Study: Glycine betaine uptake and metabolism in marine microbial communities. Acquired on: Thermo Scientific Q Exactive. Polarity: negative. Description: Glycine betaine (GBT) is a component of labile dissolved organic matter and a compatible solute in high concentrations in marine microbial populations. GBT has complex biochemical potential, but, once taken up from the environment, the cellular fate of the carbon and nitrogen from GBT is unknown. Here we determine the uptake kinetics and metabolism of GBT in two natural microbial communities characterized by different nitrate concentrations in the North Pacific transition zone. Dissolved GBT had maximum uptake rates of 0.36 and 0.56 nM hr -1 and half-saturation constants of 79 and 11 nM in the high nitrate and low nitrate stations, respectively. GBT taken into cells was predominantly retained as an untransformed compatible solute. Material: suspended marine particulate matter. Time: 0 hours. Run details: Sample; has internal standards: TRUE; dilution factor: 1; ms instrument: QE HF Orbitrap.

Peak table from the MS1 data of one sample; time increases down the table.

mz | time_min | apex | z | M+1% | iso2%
161.082 | 3.12 | 1.4e5 | - | - | -
180.957 | 3.14 | 1.8e5 | - | - | -
61.998 | 3.17 | 1.8e5 | - | - | -
157.011 | 3.17 | 1.3e5 | - | - | -
146.024 | 3.17 | 8.2e4 | - | - | -
147.067 | 3.18 | 3.5e5 | - | - | -
82.029 | 3.23 | 5.1e5 | - | - | -
148.051 | 3.23 | 3.9e5 | - | - | -
136.051 | 3.23 | 3.6e5 | - | - | -
163.062 | 3.23 | 3.3e5 | - | - | -
99.019 | 3.23 | 1.9e5 | - | - | -
114.019 | 3.23 | 1.5e5 | - | - | -
110.035 | 3.26 | 3.1e5 | - | - | -
95.024 | 3.26 | 2.1e5 | - | - | -
92.049 | 3.26 | 1.5e5 | - | - | -
61.027 | 3.28 | 3.2e5 | - | - | -
61.006 | 3.28 | 2.0e5 | - | - | -
227.202 | 3.29 | 1.3e5 | - | - | -
325.185 | 3.31 | 1.8e5 | - | - | -
87.008 | 3.31 | 1.2e5 | - | - | -
60.967 | 3.33 | 2.6e5 | - | - | -
246.930 | 3.37 | 1.1e5 | - | - | -
228.000 | 3.40 | 2.2e5 | - | - | -
61.009 | 3.40 | 1.4e5 | - | - | -
61.017 | 3.44 | 2.9e5 | - | - | -
294.904 | 3.45 | 1.1e5 | - | - | -
87.008 | 3.50 | 1.5e5 | - | - | -
99.925 | 3.50 | 1.4e5 | - | - | -
121.051 | 3.51 | 4.1e5 | - | - | -
133.051 | 3.51 | 3.7e5 | - | - | -
163.062 | 3.51 | 3.5e5 | - | - | -
147.067 | 3.51 | 1.7e5 | - | - | -
122.035 | 3.51 | 1.7e5 | - | - | -
90.009 | 3.51 | 1.0e5 | - | - | -
60.957 | 3.53 | 3.0e5 | - | - | -
72.008 | 3.53 | 1.4e5 | - | - | -
117.928 | 3.56 | 3.6e5 | - | - | -
92.049 | 3.56 | 1.6e5 | - | - | -
60.979 | 3.58 | 3.6e5 | - | - | -
74.023 | 3.59 | 1.5e5 | - | - | -
110.975 | 3.61 | 4.7e5 | - | - | -
157.051 | 3.61 | 2.6e5 | - | - | -
144.056 | 3.61 | 1.8e5 | - | - | -
239.140 | 3.61 | 1.6e5 | - | - | -
159.067 | 3.62 | 2.3e5 | - | - | -
112.998 | 3.62 | 1.6e5 | - | - | -
124.051 | 3.62 | 1.6e5 | - | - | -
131.035 | 3.64 | 3.1e5 | - | - | -
118.040 | 3.64 | 3.0e5 | - | - | -
107.024 | 3.64 | 2.2e5 | - | - | -
311.169 | 3.64 | 1.6e5 | - | - | -
96.056 | 3.64 | 1.6e5 | - | - | -
177.077 | 3.64 | 1.1e5 | - | - | -
130.040 | 3.66 | 3.9e5 | - | - | -
133.051 | 3.66 | 2.5e5 | - | - | -
210.059 | 3.66 | 2.4e5 | - | - | -
147.067 | 3.66 | 1.8e5 | - | - | -
180.957 | 3.67 | 1.4e5 | - | - | -
134.894 | 3.67 | 1.4e5 | - | - | -
82.953 | 3.69 | 3.4e5 | - | - | -
171.138 | 3.70 | 3.0e5 | - | - | -
188.939 | 3.70 | 2.6e5 | - | - | -
325.185 | 3.72 | 1.5e5 | - | - | -
150.988 | 3.73 | 1.9e5 | - | - | -
168.999 | 3.75 | 4.8e5 | - | - | -
84.950 | 3.75 | 1.3e5 | - | - | -
61.027 | 3.76 | 3.1e5 | - | - | -
294.904 | 3.76 | 1.3e5 | - | - | -
165.019 | 3.78 | 2.8e5 | - | - | -
186.006 | 3.80 | 5.7e5 | - | - | -
61.017 | 3.81 | 5.6e5 | - | - | -
111.055 | 3.81 | 5.4e5 | - | - | -
68.013 | 3.81 | 5.4e5 | - | - | -
82.029 | 3.81 | 5.2e5 | - | - | -
81.045 | 3.81 | 4.9e5 | - | - | -
138.066 | 3.81 | 4.1e5 | - | - | -
148.051 | 3.81 | 4.0e5 | - | - | -
65.997 | 3.81 | 4.0e5 | - | - | -
136.051 | 3.81 | 3.9e5 | - | - | -
123.055 | 3.81 | 3.8e5 | - | - | -
95.024 | 3.81 | 2.6e5 | - | - | -
99.019 | 3.81 | 2.2e5 | - | - | -
137.035 | 3.81 | 2.1e5 | - | - | -
175.062 | 3.81 | 1.7e5 | - | - | -
121.051 | 3.83 | 4.5e5 | - | - | -
120.056 | 3.83 | 4.4e5 | - | - | -
134.035 | 3.83 | 4.3e5 | - | - | -
186.078 | 3.83 | 3.8e5 | - | - | -
171.067 | 3.83 | 3.7e5 | - | - | -
159.067 | 3.83 | 3.6e5 | - | - | -
105.045 | 3.83 | 3.5e5 | - | - | -
130.040 | 3.83 | 3.5e5 | - | - | -
118.040 | 3.83 | 3.1e5 | - | - | -
115.039 | 3.83 | 1.3e5 | - | - | -
131.035 | 3.84 | 3.6e5 | - | - | -
72.008 | 3.87 | 1.7e5 | - | - | -
144.056 | 3.87 | 1.5e5 | - | - | -
90.970 | 3.89 | 1.4e5 | - | - | -
99.925 | 3.90 | 1.3e5 | - | - | -
61.005 | 3.92 | 2.5e5 | - | - | -
